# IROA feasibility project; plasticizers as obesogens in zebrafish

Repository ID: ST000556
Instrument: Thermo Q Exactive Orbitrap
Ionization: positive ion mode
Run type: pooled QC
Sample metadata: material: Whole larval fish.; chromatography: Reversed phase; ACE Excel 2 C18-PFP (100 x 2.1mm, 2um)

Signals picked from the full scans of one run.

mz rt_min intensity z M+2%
153.088 0.06 5.1e5 - -
144.982 0.06 5.5e6 1 42
286.891 0.06 7.7e5 - -
126.077 0.06 5.5e5 - -
103.955 0.06 5.0e5 - -
140.057 0.06 3.8e5 - -
434.229 0.06 1.3e7 1 5
99.013 0.06 1.3e7 - -
77.999 0.06 6.9e6 - -
180.990 0.06 2.8e6 - -
287.888 0.06 2.6e6 - -
183.988 0.06 2.4e6 - -
74.096 0.06 1.8e6 - -
200.995 0.06 1.5e6 - -
138.995 0.06 1.1e6 - -
163.990 0.06 9.9e5 - -
247.166 0.06 7.3e5 - -
88.076 0.06 5.8e5 - -
242.284 0.06 4.2e5 - -
101.071 0.06 2.0e6 - -
124.087 0.06 1.1e6 - -
338.342 0.06 4.1e5 - -
166.097 0.06 4.0e5 - -
110.020 0.07 2.2e8 - -
89.507 0.07 6.8e7 - -
111.020 0.07 3.4e7 - -
110.521 0.07 2.0e7 1 5
109.522 0.07 1.9e7 - -
112.018 0.07 1.4e7 - -
109.023 0.07 1.4e7 - -
89.008 0.07 6.1e6 - -
88.509 0.07 4.3e6 - -
90.507 0.07 4.2e6 - -
90.009 0.07 3.5e6 - -
113.017 0.07 2.0e6 - -
91.505 0.07 1.8e6 - -
111.519 0.07 1.4e6 - -
172.956 0.07 1.2e6 - -
104.107 0.07 6.2e5 - -
117.028 0.07 6.0e5 - -
